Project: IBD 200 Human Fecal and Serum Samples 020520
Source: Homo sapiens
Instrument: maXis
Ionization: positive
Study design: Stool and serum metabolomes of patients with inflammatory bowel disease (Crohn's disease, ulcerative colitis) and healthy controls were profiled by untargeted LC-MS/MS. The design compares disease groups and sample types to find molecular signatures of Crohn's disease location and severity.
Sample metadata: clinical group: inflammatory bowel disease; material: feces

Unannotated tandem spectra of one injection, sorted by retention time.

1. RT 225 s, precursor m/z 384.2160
84.081|42%, 86.097|35%, 89.058|60%, 133.069|38%, 133.086|100%, 139.006|36%, 144.075|65%, 261.158|30%, 265.091|55%, 323.089|58%, 381.701|75%, 382.198|56%

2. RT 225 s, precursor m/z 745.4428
89.059|95%, 417.179|100%, 496.212|88%, 613.300|85%, 663.199|100%

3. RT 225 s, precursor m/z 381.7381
89.059|100%, 115.961|31%, 119.088|24%, 120.081|39%, 124.070|25%, 133.084|47%, 166.091|27%, 174.071|35%, 177.112|40%, 181.085|27%, 359.186|25%

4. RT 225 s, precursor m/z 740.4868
89.058|57%, 133.086|100%, 134.087|22%, 177.110|53%, 178.112|20%, 219.118|21%

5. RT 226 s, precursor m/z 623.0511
331.956|10%, 351.960|7%, 393.969|16%, 413.977|12%, 415.972|11%, 455.988|19%, 457.986|6%, 475.996|15%, 477.990|35%, 478.987|5%, 540.006|100%, 541.010|11%, 558.017|33%

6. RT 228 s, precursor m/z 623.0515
289.942|6%, 331.954|7%, 351.958|7%, 393.972|19%, 413.977|10%, 415.974|12%, 455.988|17%, 457.984|8%, 475.991|19%, 477.991|32%, 540.007|100%, 541.007|9%, 558.017|35%, 559.025|4%

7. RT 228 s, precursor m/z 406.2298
86.097|44%, 89.059|100%, 120.079|42%, 133.082|49%, 180.102|39%, 201.034|33%, 337.142|30%, 403.709|69%, 404.207|44%

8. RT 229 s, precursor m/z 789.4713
221.138|60%, 306.143|75%, 603.101|58%, 729.940|100%

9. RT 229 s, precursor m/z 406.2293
86.098|39%, 89.059|100%, 120.081|38%, 177.110|51%, 397.150|35%, 403.710|72%, 404.202|47%

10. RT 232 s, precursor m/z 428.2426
89.058|35%, 120.079|32%, 133.085|28%, 180.099|30%, 235.105|44%, 303.168|40%, 425.724|100%, 426.217|36%

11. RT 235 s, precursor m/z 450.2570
81.071|61%, 89.059|96%, 102.066|55%, 133.085|100%, 140.113|65%, 144.081|63%, 303.176|72%, 380.446|55%, 447.237|69%, 447.730|79%, 448.245|75%

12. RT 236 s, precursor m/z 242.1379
91.053|14%, 115.053|87%, 116.061|100%, 117.062|13%, 118.065|6%, 132.080|11%, 133.090|10%, 143.060|6%, 151.029|25%, 153.028|15%, 168.057|86%, 169.061|10%, 170.055|22%, 171.056|3%

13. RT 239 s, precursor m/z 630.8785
89.062|66%, 349.177|61%, 482.024|62%, 551.290|66%, 552.283|100%

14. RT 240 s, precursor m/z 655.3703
89.059|94%, 133.087|97%, 175.096|29%, 221.139|41%, 344.195|54%, 525.291|34%, 590.356|31%, 623.309|32%, 652.346|100%, 653.359|69%

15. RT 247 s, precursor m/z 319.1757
106.065|20%, 107.073|6%, 109.100|6%, 120.079|6%, 123.079|6%, 125.083|9%, 134.059|45%, 137.099|5%, 139.004|5%, 148.075|100%, 149.075|9%, 166.086|36%, 167.093|8%, 176.068|5%, 194.081|20%, 198.967|5%

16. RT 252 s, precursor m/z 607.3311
136.073|4%, 299.123|5%, 301.157|5%, 330.153|6%, 343.171|9%, 352.367|5%, 358.151|14%, 359.159|100%, 360.163|17%, 383.182|5%, 454.241|5%, 464.219|23%, 465.227|11%, 466.226|6%, 482.235|8%, 483.236|8%, 589.310|4%, 604.341|4%

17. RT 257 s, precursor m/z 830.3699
180.103|73%, 181.109|5%, 209.115|7%, 211.092|6%, 303.169|100%, 304.176|23%, 391.100|5%, 403.092|12%, 404.098|5%, 528.179|26%, 529.187|5%

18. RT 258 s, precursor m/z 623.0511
287.949|6%, 289.941|5%, 331.953|8%, 333.949|4%, 351.959|8%, 353.955|6%, 393.969|20%, 395.965|4%, 413.979|12%, 415.971|14%, 455.989|20%, 457.980|6%, 475.992|19%, 477.991|40%, 540.006|100%, 541.007|9%, 558.016|41%

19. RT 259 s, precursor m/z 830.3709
180.101|36%, 181.108|6%, 211.093|5%, 303.170|100%, 304.174|12%, 305.173|4%, 391.100|4%, 403.097|16%, 528.178|15%, 529.180|5%, 530.178|4%, 620.255|3%

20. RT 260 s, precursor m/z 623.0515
289.943|5%, 331.953|8%, 351.960|7%, 393.970|18%, 413.976|10%, 415.972|14%, 455.988|17%, 457.984|6%, 464.219|7%, 465.225|7%, 475.992|17%, 477.990|35%, 540.005|100%, 541.009|13%, 558.018|30%

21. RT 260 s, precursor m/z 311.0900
65.039|4%, 80.050|2%, 92.049|41%, 93.054|5%, 99.055|5%, 108.044|70%, 109.047|3%, 110.033|2%, 125.058|6%, 126.065|3%, 127.049|2%, 139.038|2%, 141.053|7%, 154.060|16%, 155.066|10%, 156.011|28%, 156.076|100%, 157.080|10%, 173.060|10%, 218.024|6%, 230.084|5%, 240.054|2%, 245.105|5%

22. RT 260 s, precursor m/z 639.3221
229.161|7%, 281.992|7%, 317.167|5%, 333.063|13%, 345.146|100%, 346.142|15%, 359.162|8%, 387.177|6%, 470.229|8%, 516.227|8%, 602.022|6%

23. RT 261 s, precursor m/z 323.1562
107.083|5%, 123.045|7%, 202.079|8%, 203.082|12%, 237.051|8%, 238.054|100%, 239.059|17%, 240.049|21%, 241.046|6%, 274.022|8%

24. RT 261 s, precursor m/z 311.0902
65.039|8%, 80.050|5%, 82.030|3%, 92.049|69%, 93.054|6%, 99.056|3%, 108.044|76%, 109.044|3%, 110.060|2%, 111.018|2%, 124.050|4%, 125.056|3%, 126.067|3%, 127.050|7%, 131.061|2%, 141.052|13%, 154.061|15%, 155.065|5%, 156.011|27%, 156.076|100%, 157.079|7%, 173.058|12%, 173.083|3%, 218.023|4%, 230.080|7%, 245.103|8%

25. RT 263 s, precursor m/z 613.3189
200.133|5%, 280.151|5%, 313.154|7%, 321.158|11%, 325.152|10%, 365.146|100%, 366.155|27%, 367.167|11%, 489.219|6%, 490.229|25%, 491.237|22%, 570.321|5%

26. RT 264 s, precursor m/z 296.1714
82.061|7%, 95.084|16%, 96.080|19%, 110.060|32%, 124.075|100%, 125.083|66%, 126.090|8%, 136.077|12%, 137.075|7%, 164.072|18%, 180.104|19%, 211.123|9%, 212.131|13%, 225.135|12%, 239.156|8%, 265.150|7%, 270.132|8%, 272.144|7%, 285.161|46%, 286.165|10%

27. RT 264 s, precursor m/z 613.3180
165.087|3%, 166.087|5%, 202.087|5%, 313.148|8%, 321.154|7%, 323.185|4%, 325.155|3%, 343.167|9%, 365.149|100%, 366.150|18%, 367.149|4%, 447.245|9%, 490.231|21%, 491.232|5%, 507.188|3%, 569.304|7%

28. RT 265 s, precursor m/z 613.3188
190.084|3%, 193.124|3%, 202.084|3%, 209.079|3%, 279.150|4%, 313.149|4%, 321.164|4%, 324.146|3%, 325.152|15%, 326.153|4%, 340.112|3%, 365.149|100%, 366.153|20%, 367.151|4%, 446.243|4%, 447.280|3%, 489.226|4%, 490.230|15%, 491.235|7%, 569.317|6%

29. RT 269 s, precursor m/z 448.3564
81.032|3%, 100.077|5%, 110.070|2%, 128.069|26%, 129.078|3%, 140.106|3%, 156.075|3%, 156.100|2%, 159.114|3%, 161.132|8%, 163.149|2%, 255.207|2%, 273.218|7%, 412.326|2%, 430.332|100%, 431.335|43%, 432.338|3%

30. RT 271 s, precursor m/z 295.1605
84.961|6%, 145.066|10%, 155.061|11%, 158.979|3%, 160.973|100%, 161.973|6%, 162.970|24%

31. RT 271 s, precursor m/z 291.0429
107.049|5%, 117.069|3%, 131.048|3%, 132.056|4%, 145.064|24%, 155.061|3%, 158.976|100%, 159.977|6%, 160.973|49%, 196.991|3%, 256.061|4%

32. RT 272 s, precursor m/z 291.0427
107.049|5%, 115.055|2%, 117.068|4%, 122.999|9%, 124.006|3%, 127.053|4%, 131.048|5%, 132.056|4%, 145.064|15%, 155.060|8%, 156.063|2%, 158.976|100%, 159.980|7%, 160.973|51%, 161.976|3%, 162.022|5%, 162.970|3%, 196.990|2%, 221.095|3%, 222.100|3%, 238.053|5%, 241.037|3%, 256.065|3%

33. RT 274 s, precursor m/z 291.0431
84.960|5%, 115.054|6%, 131.054|4%, 132.053|4%, 145.064|5%, 146.069|6%, 155.059|16%, 158.977|100%, 159.980|9%, 160.973|39%, 220.089|4%, 228.039|5%, 238.055|4%, 274.217|4%

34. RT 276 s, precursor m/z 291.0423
84.960|8%, 107.049|13%, 117.072|5%, 122.999|9%, 131.047|6%, 132.055|6%, 145.064|33%, 155.059|15%, 158.976|100%, 159.978|13%, 160.972|67%, 166.085|6%, 256.056|8%, 289.133|7%

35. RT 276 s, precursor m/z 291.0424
107.049|5%, 115.053|6%, 117.069|11%, 122.999|10%, 124.008|7%, 124.994|4%, 127.055|5%, 131.048|5%, 132.057|4%, 132.960|2%, 145.064|18%, 146.068|2%, 155.060|19%, 156.062|2%, 158.976|100%, 159.977|8%, 160.973|63%, 161.975|4%, 162.024|3%, 203.085|5%, 221.094|3%, 241.042|3%

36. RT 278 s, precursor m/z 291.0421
93.047|2%, 105.046|2%, 107.050|2%, 117.069|10%, 120.084|2%, 122.999|12%, 124.008|3%, 124.996|4%, 127.057|3%, 131.048|5%, 132.961|2%, 145.064|9%, 155.059|7%, 158.975|100%, 159.978|9%, 160.973|71%, 162.023|3%, 221.088|3%, 228.033|4%

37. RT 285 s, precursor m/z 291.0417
107.048|20%, 123.001|5%, 131.048|7%, 132.053|8%, 145.064|27%, 155.059|9%, 158.975|100%, 159.979|9%, 160.973|48%, 196.992|5%, 233.083|4%, 241.047|5%

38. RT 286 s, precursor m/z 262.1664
69.070|4%, 103.054|5%, 138.987|6%, 142.075|5%, 153.071|5%, 173.050|4%, 178.092|4%, 189.067|6%, 190.075|13%, 191.082|15%, 192.085|5%, 202.075|10%, 203.090|8%, 204.092|12%, 205.094|4%, 215.085|100%, 216.091|68%, 217.094|7%, 229.097|14%, 231.118|8%

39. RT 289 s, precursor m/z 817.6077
319.241|3%, 337.253|5%, 355.263|100%, 356.266|27%, 357.267|2%, 373.273|59%, 374.278|16%, 391.285|6%, 392.283|3%, 393.293|2%

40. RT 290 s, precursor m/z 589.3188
81.070|4%, 133.082|3%, 299.138|6%, 343.167|10%, 346.191|11%, 347.188|4%, 348.205|22%, 349.214|5%, 355.262|4%, 362.221|3%, 392.199|12%, 404.227|3%, 405.202|14%, 406.213|21%, 407.215|6%, 421.236|14%, 422.237|5%, 431.278|3%, 447.218|10%, 450.204|3%, 462.202|7%, 463.208|4%, 464.219|100%, 465.223|94%, 466.228|27%, 467.242|17%, 468.238|3%, 559.022|3%

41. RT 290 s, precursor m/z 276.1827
84.080|3%, 115.054|10%, 153.069|10%, 178.078|6%, 190.077|9%, 191.085|22%, 192.089|4%, 202.078|8%, 203.084|13%, 204.093|9%, 205.100|18%, 206.103|2%, 215.085|100%, 216.092|78%, 217.096|11%, 228.093|4%, 229.100|9%, 230.108|3%, 231.116|11%

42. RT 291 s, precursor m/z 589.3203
124.081|3%, 133.088|3%, 164.920|3%, 221.138|3%, 285.125|4%, 299.142|5%, 301.152|5%, 343.165|7%, 346.189|12%, 348.205|12%, 349.208|12%, 392.196|10%, 393.202|5%, 405.197|5%, 406.211|16%, 407.222|5%, 420.228|4%, 421.237|25%, 422.239|7%, 431.266|3%, 447.214|11%, 448.218|5%, 453.258|2%, 464.217|100%, 465.224|96%, 466.231|39%, 467.237|10%, 468.259|3%

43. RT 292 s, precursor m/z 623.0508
289.944|7%, 331.953|11%, 351.959|6%, 353.954|4%, 393.970|14%, 413.975|12%, 415.974|16%, 455.988|15%, 457.983|5%, 475.993|23%, 477.991|40%, 478.989|5%, 540.006|100%, 541.011|13%, 558.015|30%

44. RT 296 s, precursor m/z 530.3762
86.096|9%, 110.069|29%, 113.058|7%, 142.940|6%, 156.076|100%, 241.181|5%, 322.259|5%, 445.222|7%, 447.244|7%, 448.236|5%, 494.341|39%, 495.346|6%, 512.350|49%, 513.352|35%

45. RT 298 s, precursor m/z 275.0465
89.041|3%, 99.002|2%, 122.999|15%, 124.006|3%, 124.995|4%, 128.061|7%, 129.069|9%, 158.976|100%, 159.981|6%, 160.973|56%, 162.971|3%, 204.087|2%, 215.081|3%

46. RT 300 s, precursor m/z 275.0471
91.054|2%, 122.999|14%, 124.006|5%, 124.996|3%, 128.062|8%, 129.069|11%, 155.059|2%, 158.975|100%, 159.979|6%, 160.973|57%, 161.976|3%, 162.022|2%, 205.101|3%

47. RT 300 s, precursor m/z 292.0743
122.999|5%, 128.061|5%, 129.069|17%, 158.976|100%, 159.979|7%, 160.973|53%, 161.976|2%

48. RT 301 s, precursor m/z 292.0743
122.999|5%, 128.062|5%, 129.069|17%, 158.976|100%, 159.979|6%, 160.973|51%

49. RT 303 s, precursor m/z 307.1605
122.999|4%, 128.061|5%, 129.070|18%, 130.072|4%, 158.976|100%, 159.979|8%, 160.973|56%, 161.976|4%, 162.970|7%, 277.038|2%

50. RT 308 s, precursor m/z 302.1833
86.097|3%, 91.056|3%, 103.052|3%, 112.076|15%, 123.042|15%, 128.060|3%, 129.070|12%, 138.092|3%, 141.070|12%, 142.072|3%, 158.976|100%, 164.107|4%, 169.062|6%, 173.061|2%, 180.098|4%, 202.075|3%, 203.087|2%, 205.102|3%, 214.109|2%, 215.119|4%, 229.130|2%, 238.051|4%, 243.150|10%, 244.152|2%, 275.038|3%

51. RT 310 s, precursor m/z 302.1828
69.071|8%, 105.067|6%, 112.077|9%, 115.053|5%, 123.043|20%, 128.062|6%, 129.071|6%, 141.067|8%, 148.074|6%, 155.060|7%, 158.975|100%, 169.067|8%, 217.083|5%, 243.151|10%
